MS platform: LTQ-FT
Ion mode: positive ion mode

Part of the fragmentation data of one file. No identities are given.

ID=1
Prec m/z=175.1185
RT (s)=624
#mz	Abundance
158.0093	100
156.9873	91
116.0270	45
129.9695	35
59.8943	23
111.9731	6
114.1267	5
139.9795	4
END

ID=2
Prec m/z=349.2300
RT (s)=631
#mz	Abundance
175.0462	100
331.2024	22
END

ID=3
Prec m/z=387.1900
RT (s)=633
#mz	Abundance
213.0292	100
196.0611	8
END

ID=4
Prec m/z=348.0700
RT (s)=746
#mz	Abundance
136.0167	100
118.9610	5
END

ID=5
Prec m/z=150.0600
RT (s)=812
#mz	Abundance
132.9077	100
103.9017	29
END

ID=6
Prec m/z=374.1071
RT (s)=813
#mz	Abundance
198.1306	100
182.0948	79
180.0408	15
165.0745	8
123.9883	8
356.1753	5
END

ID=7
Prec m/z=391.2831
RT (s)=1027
#mz	Abundance
149.0269	100
166.8245	50
279.9013	49
150.0528	40
279.0192	26
168.0281	19
260.9189	17
374.1289	14
302.1381	9
113.9105	5
END

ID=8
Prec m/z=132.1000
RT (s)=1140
#mz	Abundance
85.9885	100
END

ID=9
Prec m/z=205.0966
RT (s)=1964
#mz	Abundance
188.0148	100
END

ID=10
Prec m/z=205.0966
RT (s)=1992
#mz	Abundance
188.0408	100
END

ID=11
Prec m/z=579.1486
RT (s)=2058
#mz	Abundance
427.0663	100
409.2239	56
291.0873	49
289.1207	25
301.0921	17
247.0962	13
411.1570	10
453.0661	8
271.0246	7
303.1710	7
561.3115	6
259.0862	5
439.0380	4
END

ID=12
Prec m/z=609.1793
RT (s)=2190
#mz	Abundance
301.1107	100
463.1171	25
286.1734	4
END

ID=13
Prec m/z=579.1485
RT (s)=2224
#mz	Abundance
427.0775	100
291.0547	50
409.1215	40
428.1320	25
289.0917	16
247.1258	16
301.0615	13
411.1976	11
292.1570	10
410.1478	10
453.2302	9
561.1270	5
303.2312	5
439.0371	5
271.1455	4
END

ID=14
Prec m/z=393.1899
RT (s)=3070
#mz	Abundance
357.1865	100
375.1386	33
179.0691	7
193.0930	5
END

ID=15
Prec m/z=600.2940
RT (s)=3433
#mz	Abundance
453.2805	100
368.3419	5
END

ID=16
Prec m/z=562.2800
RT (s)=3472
#mz	Abundance
441.4515	100
397.3716	12
END

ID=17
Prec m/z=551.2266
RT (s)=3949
#mz	Abundance
355.3094	100
533.0922	35
369.1614	6
193.1575	5
178.9668	4
END

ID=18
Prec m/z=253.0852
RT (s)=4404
#mz	Abundance
150.9968	100
253.0884	63
237.9267	12
225.1573	10
239.0862	7
164.9424	6
152.1404	5
END

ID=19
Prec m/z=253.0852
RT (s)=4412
#mz	Abundance
151.9553	100
150.9956	63
239.1989	31
226.1730	15
130.0223	9
153.1393	7
106.8730	6
104.0236	6
236.2855	5
198.0604	4
251.2196	4
END

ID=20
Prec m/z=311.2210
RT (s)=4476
#mz	Abundance
293.2170	100
255.1940	30
275.0888	17
236.9535	14
147.0873	10
279.0448	8
269.7117	4
251.2929	4
END

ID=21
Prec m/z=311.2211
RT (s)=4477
#mz	Abundance
293.2152	100
255.0977	20
237.0500	15
279.2018	11
275.0996	8
253.1807	4
END

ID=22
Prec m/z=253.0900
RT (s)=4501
#mz	Abundance
150.9387	100
238.0493	24
235.1584	16
225.1425	15
217.0209	8
197.1086	7
211.0776	7
239.2624	4
128.8783	4
END

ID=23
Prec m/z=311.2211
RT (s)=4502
#mz	Abundance
293.2038	100
275.0708	21
253.2491	19
279.1376	17
269.1707	10
260.7346	6
210.9516	6
283.2106	6
251.0640	6
227.0085	4
255.0219	4
END

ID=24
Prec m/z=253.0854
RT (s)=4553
#mz	Abundance
150.9518	100
235.2704	30
225.1072	22
238.2075	16
221.0535	11
217.0358	8
211.1084	7
184.9926	7
209.1815	6
169.0224	6
128.8808	5
140.9389	5
196.9890	5
152.0452	4
133.1321	4
END

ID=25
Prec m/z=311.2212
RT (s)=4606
#mz	Abundance
293.2148	100
177.0243	42
275.1813	30
291.1197	18
279.1982	16
282.9000	12
136.9936	12
253.0612	11
197.0855	10
151.0749	7
294.2606	7
301.8618	6
235.1583	6
201.1477	6
210.9799	6
265.2179	5
284.0022	5
237.1771	5
END

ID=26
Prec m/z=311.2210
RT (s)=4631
#mz	Abundance
275.2377	100
292.9761	64
177.0584	9
END

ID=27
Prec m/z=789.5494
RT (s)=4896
#mz	Abundance
441.4105	100
397.4370	65
442.3533	22
398.4193	13
380.3990	5
END

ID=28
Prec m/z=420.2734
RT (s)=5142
#mz	Abundance
242.2316	100
374.3609	34
136.9777	5
END

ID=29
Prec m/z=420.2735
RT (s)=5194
#mz	Abundance
284.2892	100
294.1922	36
278.1517	28
374.3596	13
158.0436	6
137.0184	4
END

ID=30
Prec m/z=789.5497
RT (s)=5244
#mz	Abundance
441.3762	100
397.4387	75
442.3707	21
398.4419	19
380.4235	5
END

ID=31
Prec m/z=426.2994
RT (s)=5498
#mz	Abundance
290.3140	100
276.1815	71
256.1393	48
218.2625	36
411.3198	34
232.1802	28
274.1956	25
137.0181	21
312.2826	20
340.2644	20
246.3121	20
178.1630	19
302.2458	16
289.3199	15
291.2834	12
277.2664	9
204.1896	9
257.1384	9
END

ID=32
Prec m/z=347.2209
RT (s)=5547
#mz	Abundance
177.0477	100
144.9934	5
329.0824	5
END

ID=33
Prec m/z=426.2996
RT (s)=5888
#mz	Abundance
290.2966	100
408.4148	68
328.2733	36
409.4054	28
291.2815	25
329.3806	12
302.3177	8
136.9327	7
340.2739	7
394.3698	6
284.2541	5
190.1802	5
272.3031	5
246.2552	5
275.1520	5
338.2732	5
END

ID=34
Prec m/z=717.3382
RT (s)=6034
#mz	Abundance
515.2017	100
514.2545	67
513.3071	17
699.4269	10
698.5222	8
END

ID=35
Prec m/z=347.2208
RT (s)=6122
#mz	Abundance
176.9694	100
329.2275	13
144.9824	13
END
